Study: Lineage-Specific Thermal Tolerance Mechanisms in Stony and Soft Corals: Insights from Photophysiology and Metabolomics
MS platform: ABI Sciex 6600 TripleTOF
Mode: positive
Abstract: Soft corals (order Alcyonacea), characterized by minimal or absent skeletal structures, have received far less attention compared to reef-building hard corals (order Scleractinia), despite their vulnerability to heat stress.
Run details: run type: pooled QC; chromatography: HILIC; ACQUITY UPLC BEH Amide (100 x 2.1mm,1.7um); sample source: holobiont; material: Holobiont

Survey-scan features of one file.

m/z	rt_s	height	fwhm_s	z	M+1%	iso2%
98.984	39	1.5e7	5	-	-	-
528.259	39	1.4e7	3	-	-	-
359.258	39	1.4e7	2	-	-	-
439.321	39	1.4e7	3	-	-	-
263.102	39	1.3e7	3	-	-	-
512.188	39	1.3e7	4	-	-	-
483.197	39	1.2e7	3	-	-	-
387.140	39	1.2e7	3	-	-	-
167.045	39	1.2e7	4	-	-	-
411.311	39	1.1e7	3	-	-	-
482.177	39	1.0e7	3	-	-	-
281.113	39	9.4e6	7	-	-	-
239.066	39	9.2e6	8	-	-	-
126.055	39	9.0e6	4	-	-	-
524.264	39	8.4e6	9	-	-	-
155.010	39	8.4e6	3	-	-	-
339.119	39	8.2e6	9	-	-	-
554.199	39	7.8e6	3	-	-	-
201.029	39	7.8e6	5	-	-	-
122.024	39	7.0e6	7	-	-	-
653.307	39	6.7e6	3	-	-	-
193.061	39	6.5e6	5	-	-	-
357.129	39	6.4e6	5	-	-	-
105.070	39	5.9e6	11	-	-	-
313.274	39	5.7e6	3	-	-	-
239.103	39	5.7e6	3	-	-	-
201.164	39	5.5e6	7	-	-	-
393.127	39	5.3e6	7	-	-	-
205.122	39	5.2e6	5	-	-	-
365.269	39	5.0e6	4	-	-	-
496.193	39	5.0e6	7	-	-	-
181.061	39	4.5e6	5	-	-	-
364.114	39	4.3e6	7	-	-	-
544.387	40	7.4e6	3	-	-	-
635.296	40	7.3e6	6	-	-	-
424.317	40	5.7e6	4	-	-	-
413.169	40	4.6e6	3	-	-	-
179.045	41	9.1e6	3	-	-	-
225.087	41	7.7e6	4	-	-	-
572.504	41	1.3e7	5	1	37	-
734.557	41	9.3e6	5	1	45	-
703.222	41	6.1e6	13	-	-	-
745.354	41	5.4e6	9	-	-	-
524.225	41	4.4e6	8	-	-	-
597.317	41	4.3e6	7	-	-	-
634.246	41	3.9e6	9	-	-	-
447.197	41	3.6e6	7	-	-	-
601.244	41	3.5e6	4	-	-	-
280.263	41	2.6e6	4	-	-	-
687.249	42	9.6e6	16	1	40	-
385.161	42	8.6e6	9	-	-	-
804.329	42	8.2e6	10	1	50	-
510.208	42	7.4e6	8	-	-	-
701.264	42	7.3e6	14	-	-	-
674.365	42	6.5e6	8	-	-	-
635.256	42	5.4e6	9	-	-	-
720.541	42	5.2e6	7	-	-	-
662.317	42	4.4e6	5	-	-	-
578.175	42	4.2e6	12	-	-	-
73.919	42	3.3e6	9	-	-	-
412.249	42	3.3e6	5	-	-	-
759.369	42	3.0e6	7	-	-	-
766.286	42	2.6e6	7	-	-	-
790.314	43	1.1e7	11	-	-	-
410.233	43	8.4e6	7	-	-	-
825.341	43	7.9e6	7	-	-	-
464.167	43	6.5e6	9	-	-	-
922.356	43	6.3e6	12	1	50	-
576.216	43	5.1e6	10	-	-	-
695.276	43	4.8e6	7	-	-	-
652.255	43	4.6e6	9	-	-	-
558.488	43	4.5e6	7	-	-	-
310.238	43	4.5e6	12	-	-	-
649.271	43	4.1e6	9	-	-	-
321.156	43	3.9e6	11	-	-	-
213.076	43	3.6e6	8	-	-	-
564.159	43	3.2e6	10	-	-	-
908.341	43	2.9e6	28	-	-	-
584.247	43	2.9e6	5	-	-	-
680.228	43	2.2e6	14	-	-	-
619.225	43	2.0e6	7	-	-	-
193.024	43	1.2e7	5	-	-	-
737.288	43	9.0e6	5	1	41	-
399.177	43	5.7e6	8	-	-	-
799.316	43	4.6e6	5	-	-	-
451.170	43	2.9e6	9	-	-	-
111.055	43	2.8e6	103	-	-	-
425.175	43	2.7e6	7	-	-	-
767.297	43	2.6e6	7	-	-	-
937.375	43	2.6e6	10	-	-	-
571.202	43	2.4e6	4	-	-	-
697.256	43	2.2e6	7	-	-	-
505.291	44	4.7e6	8	-	-	-
402.394	44	4.3e6	6	-	-	-
418.124	44	2.1e6	3	-	-	-
723.273	45	1.5e7	5	1	41	16
717.237	45	3.1e6	14	-	-	-
412.171	45	2.8e6	5	-	-	-
770.281	45	2.1e6	5	-	-	-
374.363	45	1.5e7	7	1	23	-
709.257	45	4.5e6	5	-	-	-
300.290	45	3.4e6	4	-	-	-
612.205	45	2.8e6	11	-	-	-
257.077	46	8.0e6	5	-	-	-
608.257	46	5.5e6	5	-	-	-
653.230	46	3.0e6	10	-	-	-
694.242	46	2.9e6	12	-	-	-
241.082	46	2.9e6	3	-	-	-
571.261	46	1.7e6	3	-	-	-
405.150	47	4.5e6	4	-	-	-
644.495	47	3.2e6	3	-	-	-
394.161	47	4.8e6	5	-	-	-
702.267	47	3.0e6	13	-	-	-
517.192	47	2.5e6	12	-	-	-
386.399	47	2.4e6	6	-	-	-
577.218	47	1.8e6	5	-	-	-
621.205	48	2.6e6	7	-	-	-
267.211	48	2.1e6	5	-	-	-
635.467	49	1.5e7	5	1	54	-
814.545	49	1.4e7	5	1	60	-
359.258	49	1.1e7	5	1	26	-
538.374	49	4.7e6	4	-	-	-
494.384	49	4.7e6	5	-	-	-
817.486	49	3.8e6	5	-	-	-
819.502	49	3.3e6	6	-	-	-
161.133	49	2.2e6	5	-	-	-
662.218	49	2.0e6	4	-	-	-
453.198	49	2.0e6	5	-	-	-
497.224	49	1.8e6	3	-	-	-
171.117	49	1.7e6	4	-	-	-
582.230	49	1.6e6	7	-	-	-
81.070	49	1.5e6	4	-	-	-
611.467	49	1.1e7	4	1	37	-
791.470	49	7.6e6	4	1	49	-
337.274	49	6.8e6	4	-	-	-
257.190	49	5.4e6	4	-	-	-
259.206	49	4.2e6	5	-	-	-
241.195	49	4.1e6	3	-	-	-
589.426	49	4.0e6	3	-	-	-
613.482	49	3.8e6	3	-	-	-
239.179	49	3.3e6	5	-	-	-
87.092	49	2.3e6	84	-	-	-
173.132	49	2.3e6	5	-	-	-
169.101	49	2.1e6	6	-	-	-
313.274	50	7.6e6	3	-	-	-
399.120	50	5.8e6	3	-	-	-
793.485	50	4.8e6	3	-	-	-
319.227	50	4.3e6	5	-	-	-
311.258	50	4.2e6	3	-	-	-
328.150	50	3.3e6	6	-	-	-
396.139	50	2.0e6	5	-	-	-
571.202	50	1.8e6	3	-	-	-
305.211	50	8.2e6	3	-	-	-
166.134	50	3.1e6	10	-	-	-
482.177	50	2.5e6	7	-	-	-
277.216	50	2.4e6	5	-	-	-
119.061	50	1.4e6	18	-	-	-
704.516	51	4.8e6	3	-	-	-
160.097	51	4.4e6	8	-	-	-
751.267	51	2.7e6	11	-	-	-
243.098	51	2.6e6	16	-	-	-
605.245	51	2.1e6	52	-	-	-
333.166	52	6.7e6	4	-	-	-
776.573	52	3.8e6	3	-	-	-
409.331	52	2.7e6	3	-	-	-
375.289	52	2.3e6	5	-	-	-
193.061	52	2.0e6	6	-	-	-
331.299	52	1.8e6	3	-	-	-
431.167	52	1.6e6	3	-	-	-
359.295	52	6.8e6	5	-	-	-
307.227	52	6.3e6	5	-	-	-
469.195	52	4.9e6	7	-	-	-
357.129	52	4.5e6	8	-	-	-
325.237	52	2.3e6	3	-	-	-
254.129	52	2.3e6	11	-	-	-
590.428	52	2.1e6	5	-	-	-
349.310	52	2.1e6	5	-	-	-
206.139	52	2.0e6	3	-	-	-
488.161	52	1.9e6	16	-	-	-
405.277	53	8.0e6	6	1	22	-
422.303	53	3.1e6	7	-	-	-
397.295	53	3.0e6	4	-	-	-
372.177	53	2.5e6	7	-	-	-
818.505	53	2.4e6	3	-	-	-
528.260	53	2.1e6	3	-	-	-
254.103	53	1.8e6	3	-	-	-
325.103	53	1.8e6	7	-	-	-
279.232	53	1.6e6	4	-	-	-
751.304	53	1.6e6	15	-	-	-
268.300	53	1.4e6	3	-	-	-
340.114	54	9.5e6	4	-	-	-
322.103	54	6.5e6	3	-	-	-
273.108	54	6.1e6	5	-	-	-
295.238	54	5.5e6	3	-	-	-
393.300	54	5.2e6	6	1	30	-
155.010	54	4.6e6	7	-	-	-
299.107	54	4.5e6	5	-	-	-
748.542	54	2.5e6	4	-	-	-
605.421	54	2.1e6	5	-	-	-
436.172	54	1.3e6	3	-	-	-
